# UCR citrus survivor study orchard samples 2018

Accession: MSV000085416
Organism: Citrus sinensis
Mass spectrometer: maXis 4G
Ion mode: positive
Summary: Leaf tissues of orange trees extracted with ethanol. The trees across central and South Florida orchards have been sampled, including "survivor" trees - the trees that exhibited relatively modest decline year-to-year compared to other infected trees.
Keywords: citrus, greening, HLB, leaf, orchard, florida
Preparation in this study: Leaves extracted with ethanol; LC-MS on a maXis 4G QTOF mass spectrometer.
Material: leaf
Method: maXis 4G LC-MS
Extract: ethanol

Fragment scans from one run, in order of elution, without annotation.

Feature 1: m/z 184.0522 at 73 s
ions <- data.frame(mz_array = c(182.0525, 177.0433, 170.0999, 170.0433, 168.0562, 168.0406, 160.9747, 159.9699, 155.0786, 152.0316, 148.9769, 142.9601, 142.9346, 141.9583, 141.0691, 126.9548, 123.0397, 113.9644, 112.9546, 111.9473, 97.9682, 89.9637),
  intensity_array = c(527, 102, 107, 430, 97, 117, 99, 754, 156, 472, 110, 170, 104, 999, 91, 94, 266, 128, 222, 99, 477, 102))

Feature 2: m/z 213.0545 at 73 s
ions <- data.frame(mz_array = c(213.0531, 211.1173, 210.0772, 201.1031, 200.0415, 195.1006, 193.0109, 185.0629, 184.8682, 183.0121, 178.0402, 163.0530, 162.0066, 159.0628, 157.0647, 153.0710, 149.9422, 143.9931, 131.9294, 128.9575, 125.9872, 84.9582),
  intensity_array = c(999, 144, 155, 124, 179, 159, 183, 373, 101, 101, 136, 70, 210, 132, 198, 218, 74, 222, 93, 120, 560, 222))

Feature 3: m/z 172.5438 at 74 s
ions <- data.frame(mz_array = c(170.1599, 170.0405, 168.0259, 162.2014, 161.0372, 160.0207, 152.0300, 150.0124, 132.0055, 131.0480, 128.0650, 125.9890, 122.0199, 110.9735, 99.0022, 84.9626),
  intensity_array = c(76, 999, 143, 76, 152, 138, 152, 446, 272, 165, 459, 103, 227, 116, 49, 317))

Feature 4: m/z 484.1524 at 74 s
ions <- data.frame(mz_array = c(379.1173, 370.1077, 369.1121, 273.0789, 270.0843, 260.1039, 259.0966, 253.0727, 252.0744, 251.0705, 245.1147, 244.0712, 243.0996, 230.0886, 229.0843, 229.0472, 217.0813, 217.0518, 213.0537, 205.0486, 201.0563, 189.0562),
  intensity_array = c(29, 31, 21, 25, 23, 123, 999, 102, 54, 88, 30, 23, 165, 30, 226, 94, 30, 69, 29, 74, 23, 106))

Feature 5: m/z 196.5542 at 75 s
ions <- data.frame(mz_array = c(193.0551, 185.0654, 184.0539, 182.0507, 179.0463, 173.0449, 171.0420, 170.2044, 170.0411, 169.0628, 161.0361, 155.0839, 155.0633, 154.0271, 152.1853, 152.0670, 152.0309, 143.0247, 134.0202, 133.9259, 128.0591, 123.0810),
  intensity_array = c(218, 43, 64, 192, 359, 150, 54, 81, 515, 95, 999, 114, 44, 51, 64, 48, 383, 138, 205, 74, 76, 48))

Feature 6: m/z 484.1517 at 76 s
ions <- data.frame(mz_array = c(379.1245, 370.0866, 264.0751, 260.1013, 259.0978, 259.0546, 253.0792, 252.0722, 251.0694, 245.1163, 244.1094, 244.0742, 243.1039, 229.0858, 229.0501, 227.0735, 213.0520, 205.0487, 202.0271, 201.0553, 189.0551, 187.0395),
  intensity_array = c(31, 32, 24, 138, 999, 25, 79, 56, 80, 28, 22, 24, 135, 239, 94, 75, 45, 43, 21, 30, 36, 39))

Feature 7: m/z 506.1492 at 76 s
ions <- data.frame(mz_array = c(386.9417, 299.0889, 283.0955, 282.0849, 281.0801, 280.1379, 269.0798, 266.0867, 265.0842, 260.1012, 259.0967, 252.0722, 251.0696, 245.1161, 243.0991, 231.0958, 230.0898, 229.0868, 229.0497, 189.0532, 181.0844),
  intensity_array = c(20, 160, 21, 99, 999, 43, 69, 25, 164, 105, 593, 49, 546, 40, 47, 21, 40, 200, 59, 28, 31))

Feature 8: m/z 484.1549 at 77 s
ions <- data.frame(mz_array = c(379.0853, 378.1105, 371.1111, 369.1021, 270.0873, 265.0809, 260.1036, 259.0975, 253.0788, 252.0716, 251.0665, 244.0705, 243.1033, 229.0869, 229.0497, 217.0502, 214.0624, 205.0510, 203.0683, 201.0566, 189.0564, 177.0578),
  intensity_array = c(28, 55, 35, 35, 65, 32, 96, 999, 106, 71, 110, 36, 132, 341, 116, 78, 30, 26, 30, 43, 95, 28))

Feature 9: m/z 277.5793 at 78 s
ions <- data.frame(mz_array = c(275.0785, 274.0506, 273.0124, 268.0677, 267.0773, 266.0737, 265.8720, 265.3339, 265.0512, 260.9847, 244.0144, 242.0256, 230.1053, 229.0860, 216.9593, 213.0518, 175.0418, 159.0342, 154.0772, 147.0398, 103.0173, 81.0690),
  intensity_array = c(999, 276, 142, 198, 142, 597, 145, 168, 298, 145, 179, 130, 123, 171, 130, 272, 123, 149, 157, 123, 127, 145))

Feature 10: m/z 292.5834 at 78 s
ions <- data.frame(mz_array = c(290.0790, 281.0730, 270.0841, 269.0791, 259.0957, 253.0811, 252.0732, 251.0687),
  intensity_array = c(23, 57, 62, 227, 23, 28, 117, 999))

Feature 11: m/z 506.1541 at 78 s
ions <- data.frame(mz_array = c(401.1163, 393.1221, 300.0930, 299.0891, 282.0823, 281.0793, 280.1296, 269.0798, 267.1008, 266.0859, 265.0833, 260.1021, 259.0975, 252.0727, 251.0689, 251.0164, 245.1175, 244.0740, 231.0601, 230.0872, 229.0846, 229.0481),
  intensity_array = c(39, 23, 22, 194, 102, 999, 35, 106, 43, 57, 124, 97, 672, 27, 384, 22, 52, 24, 24, 44, 173, 72))

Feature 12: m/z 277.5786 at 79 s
ions <- data.frame(mz_array = c(275.0761, 274.0628, 273.0872, 266.0731, 265.9060, 265.0269, 262.0874, 260.1045, 259.0996, 253.1016, 242.9964, 235.9260, 235.0127, 228.9803, 221.1191, 213.0551, 204.0447, 183.0742, 181.0639, 166.0386, 157.1034, 129.0840),
  intensity_array = c(999, 290, 109, 440, 119, 212, 119, 150, 237, 103, 115, 103, 109, 100, 119, 147, 115, 91, 97, 169, 119, 94))

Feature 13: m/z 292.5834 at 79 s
ions <- data.frame(mz_array = c(290.0851, 269.0806, 252.0733, 251.0679),
  intensity_array = c(29, 195, 129, 999))

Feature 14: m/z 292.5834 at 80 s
ions <- data.frame(mz_array = c(290.0784, 281.0778, 272.0753, 269.0786, 252.0711, 251.0679),
  intensity_array = c(28, 67, 25, 134, 162, 999))

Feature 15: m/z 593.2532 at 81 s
ions <- data.frame(mz_array = c(497.1359, 476.1431, 371.1046, 370.1378, 369.0886, 350.1453, 349.1410, 346.2454, 345.2441, 337.2143, 304.0654, 281.0749, 275.0754, 269.0778, 266.2506, 266.0668, 265.0823, 244.0753, 222.1987, 211.0773, 187.0329, 163.1501),
  intensity_array = c(53, 149, 235, 58, 73, 222, 999, 122, 252, 69, 57, 60, 123, 58, 53, 108, 101, 69, 54, 66, 75, 64))

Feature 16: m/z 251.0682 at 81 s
ions <- data.frame(mz_array = c(251.0688, 237.0828, 229.0848, 216.1465, 213.0527, 195.0665, 175.9280, 167.1086, 166.0862),
  intensity_array = c(999, 8, 9, 18, 9, 10, 7, 7, 8))

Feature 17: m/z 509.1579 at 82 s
ions <- data.frame(mz_array = c(300.0907, 299.0881, 283.0888, 282.0818, 281.0792, 269.0800, 267.1030, 266.0880, 265.0833, 252.0740, 251.0692),
  intensity_array = c(67, 216, 21, 193, 999, 82, 39, 27, 212, 61, 522))

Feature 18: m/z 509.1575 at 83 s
ions <- data.frame(mz_array = c(299.0881, 283.0834, 282.0817, 281.0793, 280.1323, 269.0762, 267.0989, 266.0831, 265.0856, 252.0739, 251.0676, 229.0874),
  intensity_array = c(189, 27, 188, 999, 21, 105, 81, 29, 162, 72, 536, 29))

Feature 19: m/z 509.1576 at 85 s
ions <- data.frame(mz_array = c(300.0947, 299.0885, 282.0810, 281.0786, 280.1360, 270.0829, 269.0782, 267.0994, 266.0838, 265.0843, 252.0719, 251.0678),
  intensity_array = c(39, 202, 187, 999, 22, 45, 135, 52, 24, 138, 92, 553))

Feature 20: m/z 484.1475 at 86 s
ions <- data.frame(mz_array = c(379.1168, 379.0957, 372.1252, 369.1046, 282.0842, 260.1005, 259.0971, 253.0733, 252.0707, 251.0630, 244.1035, 243.0981, 230.0862, 229.0853, 229.0512, 227.0692, 217.0477, 214.0645, 213.0514, 205.0504, 201.0588, 189.0545),
  intensity_array = c(59, 54, 34, 41, 45, 157, 999, 117, 63, 51, 45, 103, 52, 341, 96, 55, 59, 30, 45, 71, 39, 123))

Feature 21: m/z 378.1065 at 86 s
ions <- data.frame(mz_array = c(353.1416, 353.1172, 340.8798, 325.1435, 325.0461, 324.9809, 315.0986, 313.1426, 283.1017, 280.0793, 276.9828, 274.0789, 271.0953, 267.0555, 257.0787, 255.0708, 248.0614, 229.0885, 214.0355, 188.0829, 131.0482, 80.9537),
  intensity_array = c(105, 119, 112, 109, 112, 112, 140, 999, 116, 119, 123, 154, 203, 119, 498, 119, 130, 284, 123, 263, 112, 151))

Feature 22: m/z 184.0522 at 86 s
ions <- data.frame(mz_array = c(182.0546, 173.0474, 170.0425, 168.0576, 164.0362, 161.0370, 159.9689, 157.0914, 154.9518, 154.0114, 152.0345, 149.9455, 142.9509, 141.9582, 130.9689, 128.9530, 125.9605, 123.0820, 113.9639, 106.9950, 97.9677, 91.9435),
  intensity_array = c(663, 206, 327, 215, 224, 999, 591, 134, 143, 143, 350, 125, 152, 519, 157, 175, 148, 170, 260, 179, 340, 148))

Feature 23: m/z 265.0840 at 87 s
ions <- data.frame(mz_array = c(265.0873, 250.0753, 247.2446, 242.0576, 236.8653, 234.0269, 229.1499, 220.1064, 208.0692, 200.0661, 195.0603, 191.1032, 182.0454, 177.0469, 173.0953, 159.0371, 152.0310, 134.0515, 131.0488, 123.0413, 116.0484, 77.0880),
  intensity_array = c(999, 54, 52, 70, 60, 49, 45, 48, 49, 67, 54, 37, 45, 48, 54, 145, 61, 66, 84, 42, 52, 70))

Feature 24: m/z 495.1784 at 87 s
ions <- data.frame(mz_array = c(285.1080, 270.0831, 269.0793, 268.1002, 267.0979, 266.0891, 265.0846, 252.0735, 251.0679, 185.0567),
  intensity_array = c(62, 32, 68, 84, 444, 145, 999, 86, 450, 22))

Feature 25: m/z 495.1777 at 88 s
ions <- data.frame(mz_array = c(285.1121, 269.0829, 268.1052, 267.0997, 267.0370, 266.0884, 265.0836, 253.0722, 252.0702, 251.0681),
  intensity_array = c(61, 92, 56, 404, 20, 238, 999, 20, 75, 380))

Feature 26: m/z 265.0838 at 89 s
ions <- data.frame(mz_array = c(265.0873, 260.0291, 243.0048, 237.0252, 229.0861, 221.0131, 218.0547, 205.0398, 200.0612, 195.0609, 190.0330, 188.9802, 184.0524, 182.0505, 182.0267, 177.0353, 174.0871, 159.0361, 158.9213, 90.8753),
  intensity_array = c(999, 92, 54, 110, 135, 81, 54, 81, 113, 124, 129, 73, 48, 83, 78, 83, 51, 118, 81, 116))

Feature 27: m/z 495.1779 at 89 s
ions <- data.frame(mz_array = c(380.1130, 285.1159, 269.0786, 268.1012, 267.0985, 266.0871, 265.0842, 252.0721, 251.0701, 229.0851),
  intensity_array = c(21, 37, 47, 68, 313, 164, 999, 84, 284, 24))

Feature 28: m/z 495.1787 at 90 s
ions <- data.frame(mz_array = c(285.1107, 281.0712, 269.0797, 268.1008, 267.1013, 266.0867, 265.0835, 252.0705, 251.0689),
  intensity_array = c(73, 26, 86, 46, 350, 151, 999, 49, 358))

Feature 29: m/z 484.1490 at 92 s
ions <- data.frame(mz_array = c(379.1231, 369.1091, 270.0569, 266.0567, 260.1002, 259.0965, 254.0851, 253.0750, 252.0762, 251.0702, 245.1164, 244.0733, 243.1014, 230.0873, 230.0524, 229.0863, 229.0498, 217.0480, 205.0476, 203.0693, 201.0545, 189.0546),
  intensity_array = c(58, 36, 27, 31, 81, 999, 47, 115, 89, 82, 27, 42, 163, 33, 33, 299, 130, 78, 41, 40, 32, 80))

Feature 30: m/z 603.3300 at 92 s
ions <- data.frame(mz_array = c(492.1466, 491.1354, 491.0984, 393.1273, 386.1106, 369.1122, 350.1497, 349.1404, 346.2466, 345.2422, 344.2368, 343.2314, 328.1593, 327.1573, 281.0767, 244.1699, 243.1731, 229.0884, 183.1069, 143.0654, 125.0576, 81.0309),
  intensity_array = c(60, 108, 34, 29, 54, 32, 90, 319, 143, 999, 27, 24, 32, 38, 71, 51, 283, 47, 29, 27, 236, 191))

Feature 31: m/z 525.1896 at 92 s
ions <- data.frame(mz_array = c(387.1095, 315.0984, 306.1070, 301.1449, 299.0876, 297.1352, 288.0996, 285.1130, 282.0850, 281.1322, 281.0787, 281.0424, 280.1235, 268.1063, 267.0981, 266.0889, 265.0844, 265.0475, 259.0961, 249.1962, 229.0861, 147.1128),
  intensity_array = c(73, 31, 42, 36, 124, 30, 32, 58, 96, 33, 669, 30, 51, 95, 346, 185, 999, 43, 38, 38, 44, 32))

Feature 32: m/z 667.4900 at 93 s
ions <- data.frame(mz_array = c(432.1252, 417.1126, 401.1099, 387.1097, 350.1442, 349.1457, 346.2452, 345.2388, 327.1549, 304.8280, 299.0337, 288.0836, 281.0828, 244.1720, 243.1758, 229.0861, 183.1034, 163.1497, 147.1163, 143.0730, 125.0569, 81.0303),
  intensity_array = c(36, 32, 57, 44, 53, 113, 226, 999, 37, 30, 33, 38, 39, 40, 241, 34, 43, 66, 64, 38, 134, 72))

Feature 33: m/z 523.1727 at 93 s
ions <- data.frame(mz_array = c(521.1365, 401.0640, 370.1105, 311.0646, 299.0882, 285.1118, 285.0398, 282.0857, 281.0791, 280.1367, 267.0988, 267.0168, 266.0859, 265.0847, 262.1094, 259.0958, 245.1176, 229.0859, 204.1922, 203.1819, 189.0538, 141.0196),
  intensity_array = c(88, 49, 48, 61, 103, 44, 46, 142, 614, 41, 342, 52, 259, 999, 54, 135, 63, 89, 42, 71, 40, 44))

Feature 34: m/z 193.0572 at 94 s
ions <- data.frame(mz_array = c(193.0580, 191.0575, 185.0582, 184.0573, 179.0461, 177.0492, 173.0634, 170.0408, 161.0346, 160.0221, 157.0878, 157.0635, 155.0615, 152.0330, 150.0141, 147.0381, 143.0264, 142.0267, 135.0422, 133.0345, 113.0144, 106.9994),
  intensity_array = c(371, 116, 328, 285, 469, 135, 132, 999, 674, 135, 123, 190, 123, 245, 120, 126, 310, 138, 270, 129, 144, 138))

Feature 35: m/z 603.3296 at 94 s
ions <- data.frame(mz_array = c(491.1484, 386.1095, 373.0670, 361.2386, 350.1534, 349.1415, 347.2461, 346.2438, 345.2410, 327.1526, 291.1118, 281.0783, 280.1285, 259.0953, 244.1737, 243.1735, 229.0898, 213.0564, 135.1174, 125.0569, 82.0356, 81.0306),
  intensity_array = c(76, 60, 35, 35, 37, 484, 36, 272, 999, 32, 32, 176, 37, 38, 100, 306, 43, 46, 40, 257, 35, 146))

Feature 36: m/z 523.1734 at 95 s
ions <- data.frame(mz_array = c(521.1515, 499.0443, 370.0974, 359.1499, 330.1161, 315.1151, 299.0876, 282.0826, 281.1367, 281.0774, 267.0996, 266.0874, 265.0829, 263.1220, 260.9604, 259.0998, 257.0619, 243.0655, 231.0509, 229.0856, 207.0672, 141.0229),
  intensity_array = c(33, 32, 34, 47, 33, 58, 35, 58, 46, 575, 224, 172, 999, 33, 36, 119, 50, 55, 33, 65, 40, 33))

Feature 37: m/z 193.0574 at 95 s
ions <- data.frame(mz_array = c(193.0561, 191.0335, 185.0534, 179.0443, 178.0523, 170.9786, 170.1841, 170.0403, 161.0349, 159.1128, 155.0879, 152.0260, 149.0185, 147.9654, 135.0464, 134.0212, 129.0771, 128.9511, 117.0690, 114.9956, 85.0648, 78.9629),
  intensity_array = c(554, 213, 129, 567, 239, 129, 245, 999, 483, 206, 528, 239, 226, 239, 348, 245, 374, 206, 161, 219, 161, 258))

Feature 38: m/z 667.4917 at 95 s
ions <- data.frame(mz_array = c(611.0715, 506.1410, 430.1361, 402.1243, 361.0392, 350.1459, 349.1438, 346.2410, 345.2392, 275.9356, 244.1785, 243.1748, 243.1088, 204.1810, 203.1798, 201.0102, 183.1030, 163.1504, 147.1189, 141.0238, 125.0591, 81.0307),
  intensity_array = c(32, 29, 34, 50, 44, 47, 225, 188, 999, 26, 86, 219, 24, 25, 82, 25, 31, 41, 29, 27, 134, 103))

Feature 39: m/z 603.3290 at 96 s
ions <- data.frame(mz_array = c(491.1406, 395.1127, 386.2056, 386.1096, 379.1260, 349.1412, 349.0695, 346.2420, 345.2400, 327.1618, 283.0853, 281.0732, 251.0407, 244.1727, 243.1696, 213.0548, 185.0597, 163.1535, 143.0673, 141.0256, 125.0571, 81.0311),
  intensity_array = c(98, 40, 40, 52, 49, 528, 49, 178, 999, 59, 48, 45, 60, 95, 324, 74, 57, 46, 56, 40, 153, 292))

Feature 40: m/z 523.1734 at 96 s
ions <- data.frame(mz_array = c(521.1373, 377.0944, 317.1115, 311.0633, 301.0941, 299.0879, 297.0665, 295.1037, 283.0899, 282.0858, 281.0806, 275.0800, 268.1068, 267.1002, 267.0376, 266.0837, 265.0833, 259.0959, 257.0621, 254.9794, 245.1133, 235.0116),
  intensity_array = c(45, 39, 29, 53, 32, 164, 31, 27, 40, 153, 665, 37, 33, 353, 32, 136, 999, 54, 37, 38, 37, 32))

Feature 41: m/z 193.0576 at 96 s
ions <- data.frame(mz_array = c(193.0562, 185.0835, 185.0604, 184.0538, 179.0452, 178.0811, 170.0391, 169.0646, 164.0864, 161.0345, 157.0482, 153.0685, 153.0221, 152.0330, 151.0427, 150.0930, 136.0486, 135.0447, 134.0103, 133.0668, 123.9637, 84.9604),
  intensity_array = c(524, 216, 210, 672, 413, 314, 777, 216, 234, 999, 216, 179, 234, 586, 271, 197, 524, 284, 204, 475, 210, 173))

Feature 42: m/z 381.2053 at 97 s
ions <- data.frame(mz_array = c(381.2074, 372.1085, 371.7838, 371.1040, 362.0755, 324.1252, 314.1458, 313.1425, 292.1405, 290.7585, 288.0790, 275.0779, 271.0929, 271.0319, 266.0653, 257.0818, 229.0916, 202.0560, 185.0566, 183.0810, 175.0375, 151.1465),
  intensity_array = c(112, 66, 56, 697, 56, 55, 111, 999, 82, 77, 56, 136, 112, 90, 88, 400, 122, 59, 146, 64, 58, 82))

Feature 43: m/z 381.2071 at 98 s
ions <- data.frame(mz_array = c(381.2043, 372.8316, 371.1010, 362.0938, 327.1062, 313.1432, 288.0844, 267.0946, 266.0717, 265.2909, 259.0235, 257.0616, 252.1172, 252.0789, 245.0815, 241.0770, 229.0862, 201.0847, 183.0814, 159.0442, 147.0443, 140.0690),
  intensity_array = c(104, 104, 658, 322, 120, 999, 117, 120, 161, 136, 123, 218, 101, 136, 98, 98, 188, 104, 131, 145, 120, 106))

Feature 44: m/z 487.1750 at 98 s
ions <- data.frame(mz_array = c(386.1118, 379.1266, 379.0944, 371.1036, 283.0863, 274.0873, 260.1012, 259.0971, 245.1178, 244.1066, 243.1023, 230.0880, 229.0854, 229.0505, 218.0540, 217.0474, 213.0536, 205.0491, 201.0557, 189.0564, 173.0947, 173.0638),
  intensity_array = c(28, 22, 31, 25, 22, 26, 167, 999, 108, 44, 130, 39, 304, 120, 23, 37, 45, 76, 45, 69, 22, 21))

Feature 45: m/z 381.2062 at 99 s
ions <- data.frame(mz_array = c(373.0931, 371.1077, 362.0916, 358.1050, 315.0431, 314.1510, 313.1454, 303.0647, 266.0733, 257.0798, 257.0515, 245.0839, 236.9838, 229.0820, 203.0396, 202.9980, 201.0624, 175.0421, 173.0537, 165.0672, 162.0389, 131.0840),
  intensity_array = c(154, 833, 195, 122, 108, 312, 999, 128, 239, 242, 108, 137, 108, 166, 114, 108, 122, 111, 114, 151, 119, 114))

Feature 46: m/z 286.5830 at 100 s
ions <- data.frame(mz_array = c(285.0388, 284.0702, 283.0834, 275.1070, 275.0755, 267.0371, 266.0678, 263.0629, 259.0601, 257.0625, 248.0664, 246.1261, 243.0651, 238.8805, 229.0846, 227.0719, 220.0205, 217.0294, 214.0621, 198.0539, 155.9560, 90.9751),
  intensity_array = c(143, 84, 163, 106, 616, 125, 320, 79, 95, 206, 122, 84, 82, 79, 999, 82, 88, 82, 77, 104, 88, 75))

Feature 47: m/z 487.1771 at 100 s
ions <- data.frame(mz_array = c(386.1186, 379.1178, 379.0910, 373.1130, 371.1047, 261.1023, 260.1018, 259.0964, 245.1169, 244.1056, 244.0745, 243.1025, 230.0864, 229.0875, 229.0533, 226.0636, 213.0937, 213.0550, 205.0515, 201.0542, 190.0567, 189.0547),
  intensity_array = c(55, 34, 21, 24, 29, 27, 245, 999, 104, 25, 53, 187, 68, 217, 28, 24, 21, 42, 52, 42, 20, 72))

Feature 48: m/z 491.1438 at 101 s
ions <- data.frame(mz_array = c(395.1108, 387.0983, 386.1097, 377.1124, 285.1081, 281.0758, 269.0791, 267.1009, 266.0865, 265.0828, 261.1929, 261.1065, 260.0996, 259.0966, 251.0696, 245.1152, 244.1009, 243.1031, 230.0890, 229.0874, 229.0457, 189.0507),
  intensity_array = c(46, 47, 62, 28, 61, 35, 97, 207, 128, 999, 31, 22, 210, 158, 252, 82, 29, 98, 93, 85, 25, 25))

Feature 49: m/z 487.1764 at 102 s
ions <- data.frame(mz_array = c(386.1093, 371.1037, 260.0976, 259.0973, 245.1164, 244.1052, 244.0718, 243.0996, 231.0898, 230.0892, 229.0856, 229.0483, 227.0714, 217.0487, 213.0565, 205.0510, 201.0531, 199.0764, 189.0533),
  intensity_array = c(37, 25, 199, 999, 93, 22, 27, 186, 24, 38, 270, 69, 38, 33, 21, 63, 29, 20, 60))

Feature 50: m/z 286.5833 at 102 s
ions <- data.frame(mz_array = c(285.0430, 283.0964, 275.0756, 274.8980, 274.0885, 267.0823, 266.1375, 266.0743, 265.0881, 257.0596, 248.0569, 230.0786, 229.0874, 227.0717, 221.1136, 213.0556, 200.0432, 187.0370, 182.0224, 155.0795, 131.0447, 115.0609),
  intensity_array = c(84, 138, 943, 73, 176, 80, 78, 194, 120, 260, 155, 101, 999, 84, 96, 214, 134, 105, 73, 105, 78, 80))

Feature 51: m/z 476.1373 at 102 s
ions <- data.frame(mz_array = c(371.1083, 292.1003, 269.0796, 252.0727, 251.0675, 246.1246, 245.1174, 230.0873, 229.0857, 214.0641, 189.0542),
  intensity_array = c(35, 20, 199, 77, 999, 37, 103, 83, 444, 24, 20))

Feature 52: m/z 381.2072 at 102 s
ions <- data.frame(mz_array = c(379.0651, 371.7976, 371.1027, 362.0995, 356.0227, 350.1151, 346.8759, 314.1505, 313.1439, 297.1137, 295.8416, 271.0869, 266.0697, 257.0811, 245.0951, 229.0837, 203.0422, 187.0397, 167.0787, 159.0330, 155.0306, 145.1037),
  intensity_array = c(105, 73, 670, 137, 73, 105, 69, 110, 999, 71, 79, 90, 256, 196, 103, 97, 110, 65, 71, 86, 86, 82))

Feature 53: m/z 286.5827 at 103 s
ions <- data.frame(mz_array = c(284.0910, 283.0901, 275.0750, 274.0925, 274.0542, 266.0710, 265.0590, 257.0632, 251.1045, 245.1149, 242.0801, 241.0824, 237.0475, 230.0951, 229.0851, 226.0847, 213.0497, 185.0576, 173.0598, 171.9818, 115.0537, 99.9447),
  intensity_array = c(87, 192, 999, 103, 70, 465, 101, 177, 70, 93, 74, 70, 76, 103, 707, 70, 199, 103, 125, 72, 68, 76))

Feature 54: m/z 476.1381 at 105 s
ions <- data.frame(mz_array = c(371.1016, 270.0842, 269.0793, 252.0732, 251.0681, 246.1241, 245.1173, 230.0906, 229.0861, 214.0632),
  intensity_array = c(64, 23, 191, 80, 999, 36, 102, 49, 346, 22))

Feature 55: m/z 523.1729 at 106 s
ions <- data.frame(mz_array = c(413.4649, 405.1236, 371.2881, 371.1281, 349.1389, 311.0720, 299.0900, 297.1024, 283.0944, 282.0846, 281.0787, 268.1051, 267.0999, 266.0906, 265.0835, 260.1067, 259.0977, 245.1186, 229.0896, 213.0528, 189.0552, 119.0859),
  intensity_array = c(37, 44, 40, 46, 44, 42, 53, 35, 48, 82, 452, 50, 235, 219, 999, 46, 56, 44, 44, 46, 36, 54))

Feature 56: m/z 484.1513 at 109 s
ions <- data.frame(mz_array = c(379.1267, 378.1149, 370.0834, 369.1082, 266.0712, 260.0974, 259.0968, 253.0763, 252.0727, 251.0637, 243.0991, 230.0883, 229.0859, 229.0472, 227.0725, 226.0642, 223.0970, 217.0502, 213.0488, 203.0700, 201.0542, 189.0529),
  intensity_array = c(85, 89, 41, 54, 36, 94, 999, 42, 88, 87, 210, 48, 252, 83, 44, 31, 29, 34, 27, 32, 46, 44))

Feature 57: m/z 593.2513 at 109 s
ions <- data.frame(mz_array = c(380.1057, 371.1044, 365.1183, 351.1452, 350.1412, 349.1406, 349.1037, 345.2451, 334.2147, 275.0786, 269.1291, 265.0793, 257.0671, 256.0573, 255.0634, 243.1737, 230.0842, 229.0846, 175.0380, 125.0579, 83.0812, 81.0313),
  intensity_array = c(93, 160, 77, 109, 130, 999, 75, 215, 70, 65, 75, 138, 170, 73, 61, 82, 80, 150, 80, 75, 70, 149))

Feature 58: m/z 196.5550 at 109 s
ions <- data.frame(mz_array = c(194.0569, 193.0714, 191.0537, 182.0560, 179.0378, 177.0258, 172.0335, 170.0401, 165.0716, 161.0352, 159.0188, 157.0659, 155.0758, 154.0647, 152.0299, 151.0721, 147.0377, 143.0257, 129.0700, 128.0602, 115.0282, 89.9617),
  intensity_array = c(107, 97, 150, 390, 199, 114, 87, 550, 148, 999, 99, 90, 97, 95, 819, 167, 119, 609, 138, 90, 102, 167))

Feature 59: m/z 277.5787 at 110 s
ions <- data.frame(mz_array = c(275.0741, 274.0574, 272.0317, 271.0319, 266.2508, 266.0715, 261.1053, 260.1013, 259.0905, 257.0648, 256.0730, 256.0446, 247.0687, 238.9498, 231.0951, 229.0835, 213.0569, 211.9798, 201.0877, 165.0669, 157.0657, 135.0688),
  intensity_array = c(999, 381, 145, 122, 160, 839, 130, 126, 130, 156, 168, 122, 156, 126, 233, 145, 255, 130, 122, 153, 164, 133))

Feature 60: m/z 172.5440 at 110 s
ions <- data.frame(mz_array = c(168.0262, 167.0017, 165.0722, 162.0107, 155.0894, 154.0803, 150.0157, 149.0520, 132.0009, 131.9724, 131.9343, 128.0662, 126.0952, 125.9827, 125.0915, 111.0879, 97.0082),
  intensity_array = c(181, 195, 210, 203, 195, 348, 999, 348, 630, 239, 275, 282, 268, 261, 268, 232, 304))
